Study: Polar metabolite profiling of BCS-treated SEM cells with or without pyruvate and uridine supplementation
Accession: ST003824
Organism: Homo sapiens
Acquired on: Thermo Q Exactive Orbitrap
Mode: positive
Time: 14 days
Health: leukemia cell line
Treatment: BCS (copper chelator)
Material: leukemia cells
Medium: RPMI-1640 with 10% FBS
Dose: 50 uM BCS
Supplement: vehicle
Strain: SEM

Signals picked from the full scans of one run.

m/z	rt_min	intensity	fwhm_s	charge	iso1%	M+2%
212.095	10.66	6.0e6	15	1	8	4
203.052	10.66	5.2e6	9	1	6	1
244.079	10.66	1.5e6	9	1	8	-
223.074	10.66	7.0e5	11	1	19	6
148.060	10.77	3.5e6	8	1	6	-
130.050	10.77	2.0e6	17	-	-	-
505.069	10.77	6.8e5	6	1	18	-
231.011	10.92	1.3e6	11	1	7	-
210.060	10.94	9.8e5	9	1	6	-
365.080	10.97	1.3e6	14	1	12	-
226.055	10.97	7.1e5	8	-	-	-
737.989	11.02	7.8e5	12	1	35	21
508.001	11.05	1.4e7	15	1	12	3
570.996	11.05	1.9e6	14	1	24	17
529.970	11.07	3.9e6	14	1	25	15
405.007	11.07	1.1e6	14	1	10	-
291.129	11.12	9.9e5	11	1	10	-
136.061	11.15	1.9e6	18	1	5	-
159.040	11.15	1.3e6	6	1	8	-
706.009	11.17	8.2e5	12	1	33	19
177.050	11.20	1.4e7	11	1	5	1
134.045	11.20	1.1e7	11	1	5	1
159.040	11.20	1.8e6	8	1	6	-
88.039	11.20	6.4e5	11	-	-	-
184.073	11.22	2.0e7	6	1	5	1
148.060	11.22	3.9e6	6	-	-	-
130.050	11.22	3.4e6	6	-	-	-
165.087	11.22	2.2e6	6	-	-	-
505.068	11.22	2.1e6	6	-	-	-
166.071	11.22	1.5e6	6	-	-	-
231.097	11.22	1.4e6	14	-	-	-
278.086	11.22	1.0e6	12	-	-	-
199.032	11.25	8.9e6	11	1	5	1
375.073	11.25	7.5e5	11	1	9	-
148.060	11.35	1.3e6	12	-	-	-
305.097	11.37	2.5e6	11	1	12	2
327.078	11.37	1.8e6	11	1	11	2
277.102	11.40	7.5e5	11	1	11	-
350.154	11.40	7.2e5	9	1	14	-
242.641	11.53	9.0e5	14	2	23	-
164.103	11.83	7.5e5	17	1	6	-
484.974	12.07	9.3e5	15	1	12	4
502.001	12.07	6.4e5	15	1	11	-
444.029	12.09	6.8e5	17	1	11	-
148.060	12.45	6.3e5	11	1	7	-
306.092	12.47	9.0e6	11	1	11	2
328.074	12.47	6.8e6	11	1	11	2
263.087	12.47	1.9e6	11	1	9	-
633.156	12.47	1.6e6	8	1	23	6
344.047	12.47	1.3e6	11	1	17	7
133.097	12.50	2.2e6	15	1	6	-
116.070	12.50	1.1e6	18	1	5	-
161.128	12.78	7.6e5	19	1	8	-
523.997	13.01	1.0e6	19	1	11	3
101.071	13.30	1.2e6	59	-	-	-
147.113	13.53	8.4e5	8	-	-	-
130.086	13.61	1.0e6	17	1	7	-
155.127	13.63	3.9e6	15	-	-	-
137.103	13.63	2.0e6	15	-	-	-
322.075	13.66	3.8e6	11	1	12	2
344.057	13.66	2.2e6	11	1	12	3
175.119	14.10	3.8e7	22	1	6	-
185.127	14.17	1.7e7	22	-	-	-
184.124	14.17	7.6e5	22	-	-	-
146.165	14.28	1.1e6	194	-	-	-
165.087	17.37	1.4e6	34	1	5	-
128.947	17.91	1.1e6	26	-	-	-
276.913	17.98	1.3e6	26	-	-	-
358.891	18.00	1.6e6	23	-	-	-
667.789	18.00	7.0e5	19	-	-	-
539.846	18.00	6.7e5	22	-	-	-
466.839	18.00	6.5e5	18	-	-	-
424.862	18.03	1.0e7	26	1	5	3
402.880	18.03	1.0e7	26	1	6	3
570.843	18.03	4.7e6	25	-	-	-
486.863	18.03	4.6e6	25	1	8	-
720.769	18.03	3.0e6	22	1	10	-
548.865	18.03	2.4e6	25	1	10	7
354.893	18.03	2.4e6	25	-	-	-
128.948	18.03	2.1e6	28	-	-	-
738.806	18.03	2.1e6	23	-	-	-
800.804	18.03	1.4e6	22	-	-	-
990.751	18.03	1.3e6	21	-	-	-
581.834	18.03	9.9e5	21	-	-	-
128.960	18.03	9.7e5	25	-	-	-
561.825	18.03	8.9e5	22	-	-	-
866.752	18.03	7.8e5	21	-	-	-
694.840	18.03	7.8e5	23	-	-	-
603.817	18.03	7.7e5	22	-	-	-
813.769	18.03	6.8e5	19	-	-	-
168.946	18.05	3.0e7	29	-	-	-
318.898	18.05	1.3e7	28	1	4	3
314.901	18.05	5.8e6	25	1	4	-
654.825	18.05	3.9e6	23	1	12	4
252.928	18.05	3.3e6	28	-	-	-
420.865	18.05	3.2e6	23	1	5	-
906.769	18.05	2.0e6	21	1	16	-
822.788	18.05	2.0e6	21	-	-	-
928.753	18.05	2.0e6	19	1	14	-
625.781	18.05	1.2e6	16	-	-	-
